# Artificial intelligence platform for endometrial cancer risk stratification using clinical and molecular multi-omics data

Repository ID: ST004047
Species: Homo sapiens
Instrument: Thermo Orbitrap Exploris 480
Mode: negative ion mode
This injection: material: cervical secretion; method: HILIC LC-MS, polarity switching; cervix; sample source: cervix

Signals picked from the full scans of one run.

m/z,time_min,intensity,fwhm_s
164.012,7.38,1.7e5,6
433.016,7.39,2.3e5,6
266.909,7.39,1.9e5,32
562.036,7.39,1.2e5,6
225.100,7.40,2.5e5,8
300.049,7.40,1.2e5,13
80.917,7.45,6.5e5,16
78.919,7.46,6.2e5,12
119.976,7.48,2.0e6,2
124.007,7.48,1.8e6,3
134.895,7.48,1.4e6,3
126.905,7.48,1.4e6,3
146.966,7.48,1.3e6,28
136.892,7.48,3.6e5,4
152.002,7.48,3.4e5,5
105.990,7.48,1.4e5,80
325.089,7.48,1.3e5,5
855.851,7.48,1.2e5,5
90.010,7.48,1.1e5,6
300.040,7.49,3.9e5,5
89.028,7.49,1.9e5,10
428.027,7.51,1.8e5,6
610.166,7.53,4.3e5,5
122.025,7.54,1.3e5,18
482.103,7.56,2.0e5,5
445.054,7.56,1.6e5,5
75.009,7.60,9.7e5,6
88.040,7.60,3.3e5,14
89.028,7.61,1.6e5,9
80.917,7.69,5.9e5,5
579.028,7.70,2.1e5,5
240.052,7.70,1.9e5,5
75.009,7.72,9.2e5,4
302.052,7.72,3.4e5,5
320.063,7.72,2.8e5,5
342.044,7.72,1.7e5,5
96.970,7.75,6.1e5,14
441.211,7.75,1.2e5,8
246.146,7.77,1.3e5,9
216.136,7.78,1.6e5,9
282.029,7.79,9.8e5,9
75.009,7.81,1.0e6,3
568.607,7.81,2.1e5,9
425.131,7.83,2.0e5,9
318.083,7.83,1.4e5,90
97.030,7.83,1.3e5,12
383.120,7.84,1.8e6,9
134.895,7.84,6.6e5,4
73.030,7.84,6.4e5,81
119.976,7.84,3.5e5,4
569.108,7.84,2.6e5,9
341.109,7.84,2.1e5,11
136.892,7.84,1.9e5,4
405.102,7.84,1.8e5,9
152.002,7.84,1.4e5,3
547.126,7.84,1.4e5,10
651.111,7.84,1.3e5,9
563.184,7.84,1.2e5,8
566.158,7.85,2.0e6,8
539.139,7.85,4.2e5,6
465.123,7.85,4.0e5,9
487.105,7.85,1.5e5,9
503.162,7.86,3.4e5,9
290.089,7.87,1.8e5,82
585.086,7.87,1.5e5,8
221.067,7.88,5.6e5,12
274.141,7.88,1.6e5,9
583.089,7.88,1.3e5,8
528.968,7.90,1.6e5,50
75.009,7.91,1.1e6,8
819.874,7.91,2.5e5,104
124.007,7.93,3.8e5,10
300.040,7.93,1.5e5,5
96.970,7.96,9.7e5,3
75.009,8.01,9.8e5,4
314.931,8.02,1.3e5,63
632.953,8.02,1.2e5,42
96.970,8.05,1.1e6,7
75.009,8.05,9.2e5,3
80.917,8.05,6.3e5,3
385.606,8.05,1.3e5,5
78.959,8.06,1.1e6,22
772.219,8.06,1.2e5,5
96.970,8.09,1.1e6,2
550.950,8.09,1.2e5,48
119.976,8.10,3.8e5,5
136.892,8.10,2.8e5,4
265.148,8.10,2.0e5,4
311.168,8.10,1.6e5,7
295.228,8.10,1.3e5,4
326.000,8.12,1.8e5,27
408.003,8.13,1.2e5,24
80.917,8.15,6.4e5,9
140.012,8.16,3.8e5,28
124.007,8.18,7.7e5,3
134.895,8.18,7.1e5,3
119.976,8.18,5.5e5,3
116.973,8.18,2.9e5,3
152.002,8.18,2.0e5,3
75.009,8.19,1.1e6,11
300.040,8.19,2.9e5,3
80.917,8.23,6.2e5,4
611.145,8.23,1.4e5,7
78.959,8.24,1.3e6,11
78.919,8.24,6.1e5,43
446.965,8.29,1.9e5,61
75.009,8.31,1.1e6,5
364.961,8.31,2.8e5,80
96.970,8.38,1.5e6,18
78.959,8.39,1.4e6,7
75.009,8.39,1.2e6,10
136.965,8.39,5.1e5,32
168.043,8.39,3.0e5,24
882.869,8.41,6.0e5,109
217.098,8.41,2.6e5,155
242.080,8.45,1.7e5,26
350.110,8.48,1.6e5,25
665.215,8.49,6.9e5,7
545.173,8.49,6.3e5,6
383.120,8.49,4.3e5,7
728.211,8.49,3.8e5,7
627.176,8.49,1.4e5,7
288.073,8.50,2.6e5,33
587.184,8.50,1.9e5,7
88.988,8.51,1.9e5,75
763.192,8.51,1.2e5,7
883.872,8.55,1.4e5,60
75.009,8.57,1.3e6,6
89.026,8.58,2.5e5,3
200.955,8.60,1.3e5,83
96.970,8.61,2.1e6,47
78.959,8.61,1.6e6,51
78.919,8.61,4.9e5,12
282.958,8.61,4.5e5,95
75.009,8.66,1.3e6,5
219.176,8.70,1.1e5,123
326.198,8.71,4.0e5,101
324.182,8.71,2.4e5,65
179.108,8.71,1.3e5,118
175.073,8.73,4.8e5,72
233.067,8.73,1.8e5,105
165.020,8.73,1.3e5,116
133.014,8.75,1.0e6,97
827.268,8.75,2.7e5,5
119.017,8.76,4.3e5,161
147.030,8.76,3.6e5,93
308.187,8.76,2.5e5,122
144.067,8.77,1.1e5,103
175.062,8.78,1.3e5,96
174.041,8.79,2.2e5,85
284.114,8.79,1.9e5,54
191.056,8.80,1.7e5,95
283.130,8.82,7.7e5,102
345.192,8.84,1.5e5,45
300.005,8.85,4.4e5,17
80.917,8.86,6.3e5,36
342.000,8.86,5.6e5,17
177.041,8.86,1.3e5,103
346.000,8.87,2.0e5,17
89.021,8.87,1.4e5,21
157.062,8.88,4.0e5,107
111.009,8.88,3.2e5,87
124.007,8.88,1.9e5,9
78.919,8.89,6.2e5,14
855.850,8.89,2.5e5,41
250.982,8.89,1.5e5,17
989.321,8.89,1.2e5,5
112.052,8.92,3.3e5,100
75.009,8.93,1.3e6,4
73.030,8.93,5.9e5,7
80.917,8.95,6.6e5,19
197.054,9.03,3.4e5,112
124.041,9.05,4.2e5,32
178.973,9.05,1.8e5,93
78.919,9.09,6.3e5,7
131.083,9.09,2.8e5,64
73.030,9.10,5.8e5,5
298.932,9.12,1.8e5,99
173.105,9.13,3.6e5,22
380.936,9.15,1.2e5,99
227.102,9.20,1.3e5,64
111.020,9.21,2.9e5,261
96.970,9.22,1.4e6,13
75.009,9.23,1.5e6,32
74.025,9.23,9.5e5,158
88.041,9.23,4.8e5,147
80.917,9.24,6.7e5,4
124.041,9.24,6.5e5,49
116.072,9.24,4.0e5,61
109.041,9.24,3.2e5,71
94.030,9.24,2.1e5,69
130.051,9.24,1.2e5,102
108.046,9.24,1.1e5,63
74.025,9.28,8.8e5,4
136.041,9.28,1.3e5,83
124.008,9.30,2.7e5,39
145.098,9.32,5.1e5,45
94.981,9.36,4.3e5,98
174.947,9.37,1.2e5,94
75.009,9.46,1.1e6,4
96.970,9.46,1.1e6,6
80.917,9.46,8.4e5,12
89.021,9.49,1.3e5,13
242.000,9.52,3.3e5,70
286.993,9.53,2.2e5,63
227.960,9.53,1.4e5,65
76.970,9.53,1.3e5,131
96.970,9.54,1.2e6,4
80.917,9.58,1.0e6,9
117.929,9.61,4.9e5,32
285.990,9.62,2.0e6,77
80.917,9.62,1.0e6,3
221.155,9.62,4.3e5,121
168.981,9.62,2.2e5,49
163.025,9.62,1.1e5,87
119.017,9.63,4.5e5,26
283.994,9.64,1.5e5,59
75.009,9.66,1.4e6,9
74.025,9.69,9.5e5,47
273.883,9.69,3.0e5,51
165.041,9.69,2.2e5,110
284.920,9.71,3.6e5,46
236.953,9.72,8.0e5,70
117.067,9.72,2.0e5,84
293.176,9.73,6.3e5,131
184.995,9.73,1.6e5,62
192.023,9.73,1.5e5,39
196.910,9.73,1.3e5,47
211.109,9.74,3.7e5,67
148.973,9.74,1.6e5,62
236.106,9.75,5.9e5,127
227.005,9.75,3.1e5,68
76.970,9.75,1.6e5,7
220.971,9.75,1.4e5,72
309.171,9.76,1.6e6,126
191.020,9.76,1.5e6,84
195.051,9.76,6.0e5,109
244.961,9.76,4.8e5,62
282.146,9.76,1.9e5,159
278.177,9.76,1.3e5,141
167.984,9.78,2.8e5,70
226.951,9.78,2.4e5,50
104.044,9.79,1.2e5,80
75.009,9.80,1.4e6,9
196.904,9.82,3.9e5,60
313.931,9.82,1.6e5,53
237.953,9.82,1.4e5,67
96.970,9.83,9.3e5,11
314.931,9.83,2.2e5,58
80.917,9.84,1.3e6,18
78.919,9.84,1.1e6,65
274.881,9.84,1.7e5,43
224.166,9.84,1.3e5,63
272.884,9.86,1.5e6,47
195.906,9.86,1.4e6,59
350.861,9.86,2.0e5,46
192.912,9.88,4.1e5,57
210.901,9.88,1.2e5,17
80.917,9.91,8.7e5,5
124.041,9.91,4.7e5,12
208.935,9.94,3.3e5,34
197.994,9.94,2.0e5,51
268.998,9.94,1.4e5,48
286.912,9.94,1.1e5,29
173.958,9.96,6.3e5,48
292.892,9.96,3.6e5,38
233.924,9.96,2.9e5,39
156.944,9.96,2.0e5,49
234.922,9.96,1.7e5,42
210.932,9.96,1.6e5,22
196.995,9.97,2.1e6,62
232.925,9.97,1.6e6,45
256.961,9.97,4.5e5,43
221.031,9.97,4.4e5,60
155.947,9.97,2.9e5,54
167.119,9.97,2.1e5,37
198.991,9.97,1.5e5,61
168.103,9.97,1.2e5,104
75.009,9.98,1.1e6,12
304.928,9.98,2.2e5,45
174.955,9.99,4.3e5,45
178.984,10.02,5.8e5,63
112.955,10.04,1.5e5,22
95.952,10.07,3.0e5,23
403.001,10.08,1.1e5,73
74.025,10.23,5.5e5,82
345.016,10.23,1.2e5,26
426.962,10.28,1.3e5,24
410.988,10.30,1.5e5,28
125.929,10.31,2.6e5,8
141.017,10.32,2.1e6,3
328.985,10.36,2.2e5,34
125.929,10.37,3.3e5,4
105.990,10.37,1.1e5,47
344.959,10.43,1.7e5,24
76.970,10.50,3.3e5,24
100.934,10.65,6.7e5,21
141.017,10.66,1.3e6,8
136.892,10.66,1.4e5,18
134.895,10.70,4.3e5,23
222.937,10.78,1.1e5,20
204.971,10.79,6.7e5,51
246.982,10.79,5.0e5,32
220.945,10.79,4.7e5,54
270.943,10.79,2.6e5,52
286.974,10.79,1.6e5,30
248.987,10.79,1.3e5,31
368.920,10.79,1.2e5,37
262.956,10.81,4.4e5,32
188.966,10.81,2.0e5,34
220.914,10.81,1.3e5,26
162.894,10.81,1.3e5,20
310.935,10.84,1.4e5,46
101.061,10.85,7.0e5,49
92.928,10.86,1.2e5,41
344.999,10.89,4.5e5,31
94.976,10.89,1.3e5,10
125.929,10.90,1.1e6,27
286.993,10.90,1.3e5,31
141.017,10.91,1.9e6,10
342.000,10.91,2.3e5,30
96.970,10.91,2.3e5,28
285.990,10.93,1.5e6,38
80.917,10.93,1.2e6,5
73.030,10.93,8.5e5,75
242.000,10.93,2.1e5,31
78.959,10.93,2.1e5,23
347.004,10.93,2.0e5,28
300.005,10.93,2.0e5,27
94.977,10.93,1.6e5,9
122.968,11.00,1.2e5,48
115.921,11.02,1.6e6,17
73.030,11.03,9.2e5,4
101.061,11.03,7.7e5,13
125.929,11.05,1.3e6,9
80.917,11.07,1.3e6,14
286.917,11.07,4.2e5,47
94.985,11.07,2.2e5,16
94.977,11.07,1.7e5,20
196.966,11.07,1.3e5,61
392.881,11.07,1.3e5,32
73.030,11.11,9.7e5,5
125.929,11.16,1.3e6,7
101.061,11.16,8.3e5,12
115.921,11.19,1.8e6,10
268.925,11.19,1.1e5,17
408.855,11.19,1.1e5,52
326.909,11.21,1.9e5,49
310.878,11.21,1.9e5,63
94.985,11.23,1.8e5,29
116.934,11.23,1.5e5,27
125.929,11.25,1.4e6,8
80.917,11.26,1.3e6,8
95.981,11.26,1.3e6,6
94.977,11.26,1.7e5,11
121.030,11.30,6.4e5,38
118.927,11.35,5.5e5,36
94.984,11.36,2.1e5,22
116.923,11.38,1.1e5,10
115.921,11.41,2.0e6,12
125.929,11.41,1.5e6,9
80.917,11.41,1.4e6,6
260.880,11.41,2.3e5,62
121.030,11.44,6.3e5,4
116.931,11.51,3.9e5,7
118.927,11.52,6.0e5,16
101.061,11.53,8.1e5,14
101.934,11.57,4.3e5,68
115.921,11.58,2.0e6,10
80.917,11.58,1.5e6,15
121.030,11.58,6.3e5,8
75.009,11.62,1.3e6,60
101.061,11.62,8.5e5,3
116.931,11.62,3.8e5,4
94.985,11.66,1.6e5,10
118.927,11.69,6.6e5,11
94.977,11.70,1.4e5,6
121.030,11.73,6.0e5,9
101.061,11.75,8.0e5,5
134.047,11.77,5.9e5,7
116.931,11.78,4.0e5,3
116.934,11.82,1.6e5,5
94.985,11.84,1.4e5,9
118.927,11.85,6.0e5,6
101.061,11.86,8.7e5,8
134.047,11.86,6.8e5,6
134.047,11.93,6.0e5,4
118.927,11.94,6.6e5,3
